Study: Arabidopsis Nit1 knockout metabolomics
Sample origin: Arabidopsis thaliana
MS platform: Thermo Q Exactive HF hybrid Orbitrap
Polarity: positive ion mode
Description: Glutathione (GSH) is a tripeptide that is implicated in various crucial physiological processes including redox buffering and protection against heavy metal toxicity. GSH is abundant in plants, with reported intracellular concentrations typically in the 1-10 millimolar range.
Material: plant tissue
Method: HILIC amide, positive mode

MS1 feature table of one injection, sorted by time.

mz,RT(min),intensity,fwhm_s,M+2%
192.0691,8.08,3.0e6,3,-
171.0766,8.08,2.7e6,18,-
248.1132,8.08,2.7e6,3,-
192.0868,8.08,1.8e6,5,-
174.0763,8.08,1.6e6,4,-
303.1378,8.08,1.5e6,3,-
516.2447,8.08,1.4e6,3,-
318.0412,8.08,9.5e5,3,-
280.0853,8.09,6.0e6,3,5
413.1060,8.09,3.1e6,2,-
429.0800,8.09,1.6e6,2,-
326.1086,8.09,1.4e6,3,-
302.0672,8.09,1.1e6,3,-
228.1710,8.10,4.1e6,3,-
254.0874,8.10,2.1e6,7,-
240.2073,8.10,1.7e6,3,-
74.0601,8.10,1.3e6,1,-
393.1194,8.10,1.0e6,3,-
113.0000,8.11,1.9e6,6,-
499.1959,8.11,1.0e6,2,-
375.1774,8.11,8.6e5,3,-
100.0758,8.11,7.4e6,14,-
88.0758,8.11,5.0e6,4,-
429.1331,8.11,3.6e6,3,-
83.0605,8.11,2.8e6,3,-
134.0974,8.11,2.3e6,3,-
435.1879,8.11,1.9e6,3,-
209.0845,8.11,1.8e6,3,-
287.0700,8.12,7.3e6,3,5
189.1236,8.12,6.2e6,3,-
112.0871,8.12,3.2e6,4,-
230.1979,8.12,2.5e6,2,-
235.0928,8.12,1.6e6,3,-
303.1668,8.12,1.3e6,2,-
156.1497,8.12,9.2e5,2,-
356.1192,8.13,3.3e6,3,4
249.1084,8.13,2.9e6,7,-
217.1186,8.13,2.8e6,4,-
112.0758,8.13,2.3e6,3,-
70.0653,8.13,2.2e6,3,-
259.0428,8.13,1.8e6,8,-
200.1761,8.13,1.7e6,2,-
330.1399,8.13,1.4e6,3,-
416.1768,8.13,1.3e6,2,-
360.1505,8.13,1.3e6,3,-
419.1166,8.13,1.3e6,4,-
231.0981,8.13,1.2e6,16,-
315.1224,8.13,1.2e6,6,-
197.0899,8.13,1.0e6,3,-
213.0640,8.13,9.8e5,3,-
150.0763,8.13,9.8e5,6,-
516.1929,8.13,9.4e5,2,-
414.1610,8.13,9.3e5,4,-
84.0445,8.13,1.7e6,5,-
435.0904,8.13,1.7e6,3,-
199.1888,8.13,1.2e6,47,-
357.2137,8.13,9.3e5,7,-
222.0798,8.14,2.0e6,4,-
494.1875,8.14,1.3e6,3,-
162.0950,8.15,1.4e6,4,-
329.1348,8.15,1.1e6,3,-
419.1453,8.15,9.0e5,2,-
158.0272,8.16,5.6e6,10,-
187.1080,8.16,3.9e6,4,-
177.0872,8.16,2.6e6,4,-
164.0708,8.16,2.2e6,3,-
306.1486,8.16,1.5e6,4,-
223.0914,8.16,8.9e5,4,-
446.1301,8.16,8.5e5,3,-
216.0857,8.16,5.5e6,17,-
214.1021,8.16,8.7e5,6,-
173.0923,8.18,7.5e6,3,-
219.0978,8.18,6.7e6,4,-
222.0980,8.18,3.3e6,5,-
286.0925,8.18,3.2e6,4,-
184.0719,8.18,3.0e6,3,6
275.0167,8.18,2.4e6,8,-
229.0323,8.18,1.9e6,2,-
259.0929,8.18,1.7e6,4,-
245.0061,8.18,1.7e6,2,-
229.1296,8.18,1.1e6,3,-
260.1132,8.18,1.0e6,5,-
297.0488,8.18,9.0e5,4,-
319.0961,8.19,1.8e6,3,-
349.1723,8.19,1.6e6,5,-
230.1139,8.19,1.3e6,4,-
277.1034,8.19,2.3e6,3,-
240.2074,8.20,9.7e5,3,-
247.1291,8.21,3.2e6,3,-
124.0394,8.21,2.5e6,1,-
307.1325,8.21,1.3e6,3,-
100.0758,8.22,7.1e6,2,-
88.0758,8.22,6.2e6,5,-
261.1085,8.22,2.7e6,2,-
502.2626,8.22,1.9e6,3,-
188.0919,8.22,8.5e5,3,-
100.0758,8.24,7.3e6,2,-
163.1330,8.24,2.3e6,50,-
232.1199,8.25,1.2e6,18,-
331.1504,8.27,6.2e6,3,-
64.0190,8.27,5.4e6,5,-
64.0201,8.27,3.6e6,5,-
245.1610,8.27,3.4e6,4,-
73.0289,8.27,1.6e6,5,-
379.0640,8.27,1.4e6,2,-
416.1404,8.27,1.2e6,3,-
363.0903,8.27,1.1e6,3,-
388.1354,8.27,6.2e6,3,-
170.1653,8.27,4.5e6,3,-
261.0907,8.27,1.7e6,2,-
207.0801,8.27,1.5e6,2,-
164.0919,8.27,1.4e6,5,-
157.0610,8.27,1.3e6,12,-
306.1191,8.27,8.8e5,3,-
275.0169,8.27,8.7e5,3,-
176.1048,8.28,1.1e6,3,-
289.1219,8.28,8.5e5,3,-
157.0973,8.29,6.5e6,3,-
251.1063,8.29,6.3e6,3,-
152.0568,8.29,5.9e6,3,-
312.1305,8.29,5.7e6,2,-
115.0867,8.29,5.6e6,2,-
158.0813,8.29,4.8e6,3,-
252.1081,8.29,2.0e6,6,-
258.1093,8.29,1.8e6,4,-
143.0817,8.29,9.8e5,3,-
279.1012,8.29,9.7e5,3,-
216.0981,8.29,9.6e5,3,-
517.2243,8.29,9.3e5,2,-
176.0919,8.30,4.7e6,3,-
254.1137,8.30,2.2e6,2,-
99.0442,8.30,2.1e6,2,-
212.0919,8.30,1.2e6,2,-
134.0813,8.31,7.2e6,3,-
256.1021,8.31,3.7e6,3,-
527.1586,8.31,2.2e6,4,-
361.0704,8.31,1.7e6,3,-
133.0608,8.31,8.8e5,4,-
342.1398,8.32,7.9e6,2,-
263.0876,8.32,7.8e6,2,10
99.0442,8.32,4.3e6,3,-
358.1347,8.32,3.1e6,3,-
347.0953,8.32,2.7e6,2,-
238.0923,8.32,2.4e6,4,-
580.2091,8.32,2.3e6,2,-
363.0689,8.32,2.2e6,2,-
239.0586,8.32,2.0e6,3,-
115.0391,8.32,2.0e6,3,-
509.1482,8.32,1.8e6,2,-
204.0868,8.32,1.7e6,4,-
271.0815,8.32,1.6e6,4,-
562.1981,8.32,1.4e6,2,-
231.0980,8.32,1.2e6,4,-
534.2032,8.32,1.1e6,3,-
274.0925,8.32,9.3e5,3,-
532.1874,8.32,8.7e5,3,-
592.2089,8.32,8.7e5,3,-
259.0815,8.33,7.2e6,4,-
69.0337,8.33,5.4e6,5,-
307.1027,8.33,4.9e6,5,-
90.0356,8.33,4.2e6,4,-
300.1291,8.33,3.5e6,3,5
90.0374,8.33,2.5e6,4,-
168.0657,8.33,2.1e6,4,-
522.2033,8.33,1.6e6,3,-
340.1242,8.33,1.2e6,7,-
432.1715,8.33,9.4e5,3,-
109.0286,8.33,2.6e6,4,-
550.1774,8.33,2.4e6,2,-
277.0921,8.33,1.6e6,4,-
234.0975,8.34,4.2e6,5,-
246.1450,8.34,2.0e6,3,-
252.1444,8.34,1.8e6,3,-
265.1220,8.34,8.6e5,3,-
222.0797,8.35,6.2e6,6,6
144.0657,8.35,5.2e6,3,-
504.1926,8.35,4.3e6,4,-
88.0758,8.35,3.4e6,2,-
130.0500,8.35,2.7e6,5,-
174.0875,8.35,1.8e6,5,-
209.0447,8.35,1.1e6,3,-
330.1398,8.35,8.5e5,9,-
143.1545,8.35,2.3e6,3,-
148.0792,8.37,4.4e6,3,-
263.1240,8.37,4.0e6,5,-
298.1322,8.37,3.8e6,8,-
130.0864,8.37,1.6e6,3,-
354.0789,8.37,1.3e6,2,-
84.0809,8.37,1.1e6,4,-
616.1510,8.37,9.0e5,2,-
195.0688,8.37,7.8e6,3,4
294.1190,8.37,5.3e6,4,-
429.0434,8.37,2.6e6,2,-
279.1012,8.37,1.8e6,2,-
487.1560,8.37,1.6e6,4,-
413.0694,8.37,1.2e6,2,-
244.1658,8.37,1.2e6,4,-
230.1138,8.37,1.2e6,5,-
379.1037,8.37,1.1e6,2,-
217.0821,8.37,1.1e6,3,-
